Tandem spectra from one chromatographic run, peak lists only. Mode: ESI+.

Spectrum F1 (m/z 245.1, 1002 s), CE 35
112.9 (999), 227.1 (37)

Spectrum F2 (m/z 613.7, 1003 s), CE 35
479.0 (999), 355.1 (720), 595.2 (539), 462.2 (419), 484.0 (373), 222.2 (358), 479.9 (277), 369.1 (266), 319.1 (183), 267.0 (178), 397.0 (175), 516.3 (168), 573.5 (146), 436.1 (122), 481.2 (115), 332.8 (113), 466.9 (111), 475.1 (94)

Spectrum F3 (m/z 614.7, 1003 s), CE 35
481.0 (999), 511.5 (871), 479.7 (790), 480.4 (583), 594.0 (573), 381.1 (545), 485.0 (486), 468.6 (442), 540.6 (437), 570.9 (374), 524.3 (358), 356.7 (343), 435.3 (340), 439.2 (306), 598.7 (284), 516.8 (276), 412.4 (190), 387.0 (190)

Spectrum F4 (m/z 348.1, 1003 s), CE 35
185.9 (999), 200.9 (425), 330.2 (370), 215.9 (288), 329.2 (251), 173.0 (213), 341.8 (151), 136.0 (134), 183.9 (90), 338.8 (85), 233.1 (84), 312.0 (80), 281.1 (76), 261.0 (73), 231.2 (70), 304.1 (68), 331.4 (64), 337.3 (59)

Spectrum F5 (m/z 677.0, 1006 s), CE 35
514.9 (999), 578.9 (949), 659.1 (842), 548.9 (396), 496.6 (242), 432.7 (177)

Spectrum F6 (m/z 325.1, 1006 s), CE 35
268.1 (999), 269.1 (235), 288.8 (82), 307.0 (37), 212.0 (35)

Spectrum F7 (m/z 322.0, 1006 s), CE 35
278.0 (999), 192.9 (76), 175.9 (40)

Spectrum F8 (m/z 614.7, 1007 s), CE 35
479.9 (999), 484.6 (446), 570.9 (444), 540.0 (376), 486.3 (368), 311.0 (360), 370.9 (323), 397.8 (312), 597.2 (253), 434.0 (226), 270.7 (200), 441.1 (178), 419.0 (169), 500.2 (148), 279.2 (147), 569.1 (135), 485.3 (134), 289.2 (107)

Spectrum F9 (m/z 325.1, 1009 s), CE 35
268.1 (999), 269.1 (218), 288.8 (66), 307.0 (36), 212.1 (31)

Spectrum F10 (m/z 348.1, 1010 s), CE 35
185.8 (999), 330.1 (537), 201.1 (315), 336.5 (292), 136.1 (221), 216.1 (207), 173.0 (202), 304.3 (150), 337.2 (124), 218.3 (117), 148.0 (101), 329.2 (95), 285.4 (91), 312.2 (87), 258.1 (75), 270.5 (65), 281.0 (58), 219.1 (52)

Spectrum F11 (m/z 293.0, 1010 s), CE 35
246.9 (999), 202.9 (448), 274.9 (291), 176.9 (91), 175.9 (65), 117.9 (48)

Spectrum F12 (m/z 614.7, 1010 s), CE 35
307.3 (999), 480.0 (579), 423.2 (562), 371.1 (476), 517.0 (428), 486.3 (419), 485.2 (392), 215.1 (358), 369.8 (333), 467.0 (282), 478.9 (252), 596.3 (248), 481.2 (225), 531.1 (168), 571.0 (168), 569.2 (135), 433.0 (111), 553.9 (101)

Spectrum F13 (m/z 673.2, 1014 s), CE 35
537.6 (999), 480.9 (972), 655.3 (845), 523.2 (669), 539.2 (309), 479.0 (233)

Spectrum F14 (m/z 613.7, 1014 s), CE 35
595.1 (999), 484.1 (896), 369.0 (836), 596.2 (520), 349.3 (391), 420.1 (389), 515.3 (335), 419.0 (326), 597.1 (289), 209.2 (244), 355.0 (235), 538.1 (227), 432.9 (223), 433.9 (212), 480.1 (192), 389.2 (191), 196.8 (166), 439.1 (158)

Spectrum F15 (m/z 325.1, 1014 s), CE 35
268.1 (999), 269.2 (197), 288.8 (70), 212.0 (32), 306.8 (31)

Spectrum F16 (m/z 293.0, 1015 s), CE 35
246.9 (999), 202.9 (378), 274.9 (271), 176.0 (96), 176.8 (91), 117.9 (70)

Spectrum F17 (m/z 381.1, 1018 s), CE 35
363.0 (999), 336.9 (653), 319.0 (405), 219.0 (315), 362.4 (309), 290.8 (308), 201.0 (211), 321.0 (208), 345.1 (176), 308.4 (109), 277.1 (99), 247.0 (91), 334.9 (76), 275.0 (69), 249.2 (55), 335.9 (54), 182.2 (46), 235.1 (43)

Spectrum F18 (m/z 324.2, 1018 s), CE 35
268.1 (999)

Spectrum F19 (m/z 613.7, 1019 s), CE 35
484.1 (999), 596.1 (849), 595.5 (442), 433.0 (439), 466.3 (358), 485.2 (342), 478.6 (253), 437.3 (241), 515.0 (238), 509.2 (232), 267.1 (210), 479.2 (205), 368.9 (202), 294.1 (196), 455.1 (187), 415.3 (185), 356.0 (178), 355.2 (167)

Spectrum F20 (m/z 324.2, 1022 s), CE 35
268.1 (999), 212.1 (32)

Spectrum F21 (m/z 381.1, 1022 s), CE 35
362.9 (999), 200.9 (499), 337.0 (374), 219.0 (329), 319.2 (290), 290.8 (238), 336.2 (184), 308.3 (160), 335.4 (155), 344.9 (109), 251.1 (105), 275.0 (93), 314.8 (90), 246.9 (88), 290.1 (82), 313.6 (63), 358.0 (62), 320.2 (62)

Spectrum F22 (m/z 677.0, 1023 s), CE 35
485.1 (999), 659.8 (979), 530.6 (952), 280.6 (627), 542.8 (498), 396.7 (364), 628.2 (321), 500.7 (287), 339.4 (254), 433.0 (205)

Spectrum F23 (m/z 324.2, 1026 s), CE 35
268.1 (999)

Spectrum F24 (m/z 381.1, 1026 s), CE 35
363.1 (999), 337.0 (466), 290.8 (279), 201.0 (270), 219.0 (217), 318.9 (215), 335.1 (147), 324.6 (110), 338.2 (91), 362.4 (84), 326.7 (61), 252.1 (57), 200.3 (57), 363.9 (51), 277.0 (50), 308.3 (48), 345.0 (48), 336.0 (46)

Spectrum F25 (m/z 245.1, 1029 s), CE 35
112.8 (999), 227.1 (41)

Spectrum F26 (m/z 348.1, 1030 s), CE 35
185.9 (999), 330.1 (213), 216.1 (210), 336.5 (191), 173.1 (155), 335.7 (108), 135.9 (107), 301.6 (104), 339.4 (97), 200.9 (91), 148.0 (89), 294.1 (84), 319.9 (67), 329.4 (67), 303.3 (61), 331.2 (51), 319.2 (47), 243.3 (46)

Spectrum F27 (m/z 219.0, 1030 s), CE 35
201.0 (999), 191.1 (955), 172.9 (304), 202.1 (176), 177.0 (97), 183.0 (91), 159.0 (80), 89.9 (70), 175.1 (58), 155.0 (52), 132.8 (49), 163.0 (47), 174.0 (44), 80.9 (42), 165.9 (38), 130.0 (36), 157.2 (35), 98.9 (33)

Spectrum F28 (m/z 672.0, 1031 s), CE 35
460.4 (999), 625.8 (622), 451.1 (618), 651.2 (558), 455.5 (544), 542.5 (290), 573.3 (279), 537.1 (239)

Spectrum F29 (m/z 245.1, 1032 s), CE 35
112.8 (999), 227.1 (43)

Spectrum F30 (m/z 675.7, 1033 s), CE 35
567.9 (999), 482.4 (475), 494.6 (441), 576.8 (378), 631.3 (322), 577.7 (250), 485.3 (248), 448.7 (204), 571.9 (204)

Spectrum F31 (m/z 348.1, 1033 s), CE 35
185.9 (999), 330.2 (405), 201.1 (337), 216.0 (298), 329.5 (155), 336.9 (135), 302.1 (96), 135.9 (96), 275.8 (95), 331.4 (90), 200.5 (85), 147.9 (82), 271.1 (77), 212.8 (75), 212.0 (70), 339.3 (65), 173.0 (58), 219.1 (58)

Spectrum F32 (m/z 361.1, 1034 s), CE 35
343.0 (999), 343.9 (619), 319.6 (410), 326.1 (356), 315.2 (301), 325.4 (297), 298.8 (262), 317.2 (244), 229.2 (229), 294.0 (221), 307.4 (191), 263.0 (190), 349.1 (190), 133.0 (179), 246.1 (145), 271.0 (139), 333.6 (134), 303.4 (131)

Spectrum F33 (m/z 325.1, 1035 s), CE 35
268.1 (999), 269.2 (226), 288.8 (80), 212.0 (38)

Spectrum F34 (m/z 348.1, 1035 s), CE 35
185.9 (999), 330.2 (411), 200.8 (271), 216.0 (244), 342.5 (226), 226.8 (187), 302.0 (127), 257.7 (125), 329.6 (119), 136.0 (117), 258.4 (114), 173.1 (110), 211.9 (98), 336.8 (86), 304.2 (77), 340.5 (74), 260.5 (72), 271.2 (69)

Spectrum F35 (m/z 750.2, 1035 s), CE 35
653.6 (999), 615.9 (714), 661.7 (426), 652.1 (256), 366.4 (202), 691.5 (173), 505.9 (111), 712.9 (111)

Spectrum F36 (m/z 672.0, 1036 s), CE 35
575.5 (999), 655.6 (580), 388.1 (569), 475.7 (389), 351.2 (343), 549.4 (312), 574.1 (292), 481.4 (245), 358.2 (239), 429.4 (212), 482.0 (197), 459.1 (181)

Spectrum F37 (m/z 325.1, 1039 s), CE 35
268.1 (999), 269.1 (221), 288.8 (74), 212.0 (32)

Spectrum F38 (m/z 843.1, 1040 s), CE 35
780.1 (999), 824.6 (693), 825.3 (639), 466.2 (445), 553.2 (264), 650.7 (216)

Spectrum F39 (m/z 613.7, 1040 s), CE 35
484.2 (999), 455.3 (354), 472.9 (283), 353.2 (236), 596.2 (228), 308.4 (206), 307.2 (204), 489.3 (185), 355.0 (165), 462.0 (163), 371.0 (157), 485.0 (150), 597.4 (149), 552.9 (143), 468.4 (132), 595.0 (125), 309.2 (122), 479.0 (119)

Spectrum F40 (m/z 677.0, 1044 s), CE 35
485.0 (999), 496.9 (958), 578.8 (749), 478.9 (567), 440.1 (525), 518.6 (321), 376.7 (205), 542.9 (183)

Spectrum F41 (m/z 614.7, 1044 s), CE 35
596.2 (999), 367.4 (987), 435.2 (824), 307.5 (802), 305.3 (765), 355.2 (597), 597.3 (431), 533.0 (399), 571.2 (368), 355.9 (342), 309.5 (339), 440.3 (291), 416.9 (291), 570.2 (273), 569.4 (262), 499.1 (252), 472.5 (247), 479.0 (236)

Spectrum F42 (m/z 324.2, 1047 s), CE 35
268.2 (999), 212.0 (35)

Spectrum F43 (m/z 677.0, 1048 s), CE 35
579.2 (999), 485.1 (979), 542.6 (949), 659.0 (935), 341.3 (695), 631.3 (618), 328.3 (589), 376.4 (504), 504.4 (503), 581.1 (378), 632.4 (377)

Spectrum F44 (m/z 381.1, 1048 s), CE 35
362.9 (999), 200.9 (453), 319.0 (331), 337.0 (249), 219.0 (182), 308.3 (149), 353.3 (113), 363.6 (102), 335.0 (95), 361.0 (90), 339.9 (82), 324.7 (81), 290.8 (81), 294.1 (77), 234.0 (75), 295.0 (63), 317.5 (52), 371.5 (52)

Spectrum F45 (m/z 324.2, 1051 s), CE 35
268.1 (999), 212.0 (32)

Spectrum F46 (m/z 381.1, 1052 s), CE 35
363.0 (999), 219.0 (439), 308.4 (265), 335.0 (212), 290.7 (208), 319.1 (203), 200.8 (192), 345.2 (169), 338.7 (168), 337.1 (145), 261.1 (116), 252.0 (111), 371.6 (92), 234.7 (89), 380.9 (86), 265.2 (83), 321.2 (79), 249.0 (66)

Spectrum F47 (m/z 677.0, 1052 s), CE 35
366.3 (999), 502.9 (833), 514.3 (653), 497.1 (551), 502.1 (531), 645.0 (500)

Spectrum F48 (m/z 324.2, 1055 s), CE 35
268.1 (999), 212.0 (31)

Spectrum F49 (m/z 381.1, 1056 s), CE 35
363.0 (999), 336.9 (525), 308.3 (348), 200.9 (325), 219.0 (312), 318.9 (261), 334.9 (221), 345.1 (189), 200.3 (131), 339.8 (122), 275.1 (122), 307.1 (114), 290.9 (107), 251.1 (102), 360.9 (98), 252.2 (97), 372.5 (88), 374.9 (87)

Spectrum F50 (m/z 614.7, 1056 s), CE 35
551.4 (999), 596.2 (955), 494.8 (662), 486.1 (500), 453.3 (465), 597.3 (441), 598.4 (419), 246.1 (338), 415.0 (316), 569.3 (296), 480.0 (291), 349.8 (288), 309.3 (285), 411.1 (265), 469.4 (262), 356.1 (217), 381.1 (213), 307.2 (191)

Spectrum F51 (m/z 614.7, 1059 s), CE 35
485.1 (999), 516.9 (985), 597.1 (848), 596.3 (680), 570.3 (608), 357.0 (511), 403.4 (353), 480.9 (279), 392.9 (262), 441.4 (240), 452.2 (230), 554.0 (190), 575.5 (187), 483.9 (180), 480.1 (170), 469.4 (151), 486.9 (130), 432.0 (112)

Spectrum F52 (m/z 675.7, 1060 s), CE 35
588.2 (999), 508.6 (838), 675.9 (826), 545.8 (729), 553.5 (699), 577.7 (677), 657.1 (586), 603.0 (458), 495.9 (390), 576.9 (333), 214.3 (295)

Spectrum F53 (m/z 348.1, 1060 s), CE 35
185.9 (999), 330.0 (433), 329.3 (330), 201.0 (316), 302.0 (229), 227.0 (154), 304.2 (148), 331.1 (125), 312.3 (97), 336.7 (91), 318.0 (89), 303.5 (88), 135.9 (84), 216.0 (82), 217.9 (81), 131.0 (78), 299.2 (78), 286.0 (70)

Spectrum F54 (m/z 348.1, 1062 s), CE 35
186.0 (999), 330.1 (494), 342.4 (311), 337.1 (280), 135.9 (243), 329.2 (218), 320.9 (196), 218.8 (166), 227.2 (163), 129.8 (126), 278.0 (121), 336.4 (120), 302.0 (119), 310.0 (102), 200.8 (101), 184.2 (96), 258.0 (95), 303.9 (83)

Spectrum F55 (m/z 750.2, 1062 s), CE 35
553.8 (999), 660.1 (694), 607.9 (620), 641.6 (533), 569.5 (452), 731.3 (221), 476.8 (207), 615.7 (196), 558.5 (150), 552.2 (136)

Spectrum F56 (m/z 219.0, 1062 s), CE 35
191.0 (999), 201.0 (727), 172.9 (260), 202.0 (190), 176.9 (141), 203.0 (128), 159.0 (90), 154.9 (82), 162.8 (82), 145.1 (70), 126.9 (63), 122.9 (61), 175.0 (59), 160.9 (43), 140.9 (40), 149.0 (36), 105.9 (35), 198.3 (33)

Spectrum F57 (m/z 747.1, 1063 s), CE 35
584.8 (999), 728.9 (454), 641.6 (306), 493.0 (187), 659.4 (180), 638.8 (124), 442.9 (113), 608.1 (113)

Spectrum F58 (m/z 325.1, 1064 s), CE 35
268.1 (999), 269.1 (206), 288.8 (65), 212.0 (32)

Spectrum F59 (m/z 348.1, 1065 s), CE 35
186.0 (999), 330.1 (376), 306.8 (231), 200.9 (192), 227.0 (167), 130.1 (155), 185.1 (114), 302.1 (114), 270.4 (109), 329.3 (106), 207.1 (101), 136.0 (97), 258.0 (92), 141.9 (83), 287.8 (76), 304.3 (70), 268.3 (65), 280.9 (63)

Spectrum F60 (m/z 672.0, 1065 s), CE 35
542.8 (999), 426.6 (543), 592.3 (398), 491.0 (382), 562.4 (309), 455.3 (289), 597.9 (271), 573.2 (219), 476.9 (210), 481.1 (196), 227.1 (160)

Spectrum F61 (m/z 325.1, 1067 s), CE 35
268.1 (999), 269.2 (213), 288.9 (41), 212.0 (36)

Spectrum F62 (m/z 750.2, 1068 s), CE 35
486.0 (999), 659.9 (796), 652.0 (784), 615.9 (444), 732.6 (394), 554.3 (333), 475.8 (259), 620.7 (252), 302.0 (148)

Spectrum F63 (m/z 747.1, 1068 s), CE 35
728.4 (999), 261.1 (976), 502.6 (666), 729.1 (562), 489.2 (555), 266.1 (337), 638.2 (328), 379.3 (321), 648.7 (288), 654.6 (258), 532.7 (189)

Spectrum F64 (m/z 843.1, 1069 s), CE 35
824.3 (999), 799.1 (915), 566.2 (636), 833.9 (571), 651.1 (549)

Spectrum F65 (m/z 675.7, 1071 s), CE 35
579.8 (999), 520.6 (946), 349.5 (573), 588.7 (542), 547.2 (398), 600.8 (394), 541.0 (305), 483.0 (290), 495.2 (268), 657.2 (260), 500.9 (245), 577.0 (208)

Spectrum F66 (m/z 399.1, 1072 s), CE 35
250.0 (999), 298.1 (460), 381.0 (299), 378.9 (98), 363.1 (88), 219.0 (86), 380.3 (49), 175.0 (45), 353.0 (41), 350.3 (34), 308.7 (34), 326.8 (32), 135.9 (30)

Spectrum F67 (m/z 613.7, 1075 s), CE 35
484.0 (999), 355.0 (796), 433.1 (478), 596.1 (444), 566.3 (407), 391.2 (348), 389.0 (318), 452.1 (270), 514.9 (259), 468.2 (241), 396.8 (224), 486.4 (203), 421.1 (202), 307.6 (198), 450.2 (186), 466.1 (180), 279.0 (180), 438.8 (168)

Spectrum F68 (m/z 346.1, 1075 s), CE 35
328.2 (999), 327.3 (424), 281.1 (417), 339.5 (405), 258.0 (337), 301.1 (331), 310.2 (295), 257.0 (205), 326.0 (189), 270.8 (161), 230.9 (161), 286.0 (160), 107.9 (151), 277.8 (150), 314.3 (149), 227.7 (121), 300.2 (118), 292.9 (108)

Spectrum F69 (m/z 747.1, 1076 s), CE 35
657.1 (999), 731.7 (611), 673.6 (610), 588.9 (256)

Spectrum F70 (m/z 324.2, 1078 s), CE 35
268.1 (999)

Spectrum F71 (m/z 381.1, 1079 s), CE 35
363.0 (999), 218.9 (553), 336.8 (516), 200.9 (502), 335.2 (460), 251.0 (301), 252.1 (231), 308.4 (226), 344.9 (218), 319.0 (194), 324.7 (179), 260.9 (178), 291.2 (161), 353.3 (127), 180.9 (124), 338.2 (108), 339.9 (107), 321.0 (94)

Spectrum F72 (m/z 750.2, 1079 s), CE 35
652.2 (999), 713.9 (916), 587.9 (645), 541.2 (467), 729.3 (407), 570.1 (386), 446.2 (275), 618.1 (253), 556.7 (210)

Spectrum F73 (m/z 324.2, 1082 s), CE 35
268.1 (999), 212.0 (33)

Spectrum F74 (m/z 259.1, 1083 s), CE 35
129.9 (999), 241.0 (40)

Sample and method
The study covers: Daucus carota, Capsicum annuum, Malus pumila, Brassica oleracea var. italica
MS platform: LTQ-FT (Thermo Fisher Scientific)
This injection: organism: Solanum melongena; isolate: KDRI2022_SE62_KP006; tissue: fruit
Study: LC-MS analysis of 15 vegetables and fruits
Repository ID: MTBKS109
